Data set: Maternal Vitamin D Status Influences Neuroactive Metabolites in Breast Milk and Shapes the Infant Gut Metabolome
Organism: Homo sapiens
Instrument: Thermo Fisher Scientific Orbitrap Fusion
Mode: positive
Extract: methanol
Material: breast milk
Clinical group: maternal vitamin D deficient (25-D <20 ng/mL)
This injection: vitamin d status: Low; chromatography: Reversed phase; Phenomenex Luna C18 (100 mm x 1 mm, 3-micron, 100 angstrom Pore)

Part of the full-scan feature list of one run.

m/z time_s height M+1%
155.993 685 1.5e4 -
165.983 685 1.3e4 -
159.962 685 1.3e4 -
107.070 685 1.3e4 -
156.966 685 3.3e4 -
371.268 685 1.9e4 -
350.187 685 1.6e4 -
198.128 685 1.5e4 -
246.161 685 1.3e4 -
173.081 685 1.2e4 -
371.329 686 1.1e5 -
172.956 686 5.7e4 -
171.993 686 2.5e4 -
242.982 686 1.7e4 -
201.976 686 1.5e4 -
157.086 686 1.3e4 -
253.180 686 1.3e4 -
371.333 686 5.1e4 -
308.211 686 2.0e4 -
356.191 686 1.8e4 -
311.134 686 1.7e4 -
173.545 686 1.5e4 -
279.232 686 1.3e4 -
156.102 686 1.2e4 -
428.891 686 1.2e4 -
147.065 687 1.1e5 -
171.101 687 1.5e4 -
346.233 687 1.4e4 -
403.232 687 1.3e4 -
330.228 688 3.2e4 -
115.964 688 1.2e5 -
117.960 688 5.1e4 -
174.953 688 2.1e4 -
369.319 688 1.5e4 -
280.162 688 1.3e4 -
126.955 688 1.3e4 -
214.107 688 1.3e4 -
197.128 688 1.2e4 -
133.975 689 1.8e4 -
523.965 689 1.8e4 65
371.301 690 7.6e4 -
523.631 690 1.9e4 -
201.008 691 3.0e4 20
229.003 691 8.4e4 -
271.050 692 1.2e4 -
411.222 692 1.2e4 -
371.293 692 2.0e4 -
456.280 692 1.7e4 -
260.186 693 6.6e4 17
372.304 693 1.9e4 -
129.055 694 1.2e5 -
371.336 694 2.6e4 -
267.144 694 1.6e4 -
312.202 694 2.4e4 -
223.154 694 2.2e4 -
268.212 694 1.7e4 -
386.238 695 4.0e4 -
371.364 695 1.6e4 -
638.853 695 1.3e4 -
341.181 695 2.6e4 -
358.207 696 3.1e4 -
638.351 697 2.2e4 -
298.222 697 1.8e4 -
303.884 698 1.4e4 -
371.401 698 1.3e4 -
638.101 699 1.8e4 90
287.081 700 2.2e4 -
372.304 700 1.8e4 -
297.191 701 5.5e4 15
393.209 701 5.3e4 20
165.983 701 1.2e4 -
342.249 701 6.6e4 14
129.055 702 1.2e5 -
314.217 702 2.2e4 -
409.183 702 1.8e4 -
371.300 704 6.9e4 -
430.243 704 1.8e4 -
371.263 705 1.9e4 -
371.365 705 1.5e4 -
156.048 707 1.2e4 -
372.186 708 2.6e4 -
355.160 708 1.8e4 -
372.303 708 1.7e4 -
165.983 708 1.2e4 -
500.306 708 1.2e4 -
217.107 709 1.9e4 -
472.275 709 1.3e4 -
541.279 709 2.0e4 -
541.680 711 2.1e4 -
541.881 711 1.6e4 -
402.233 712 2.6e4 -
372.304 712 1.5e4 -
371.331 713 6.8e4 -
430.264 713 1.8e4 -
541.480 713 1.7e4 -
385.207 714 2.1e4 -
129.055 715 1.2e5 -
438.239 715 1.2e4 -
433.283 716 9.8e4 16
371.340 716 1.8e4 -
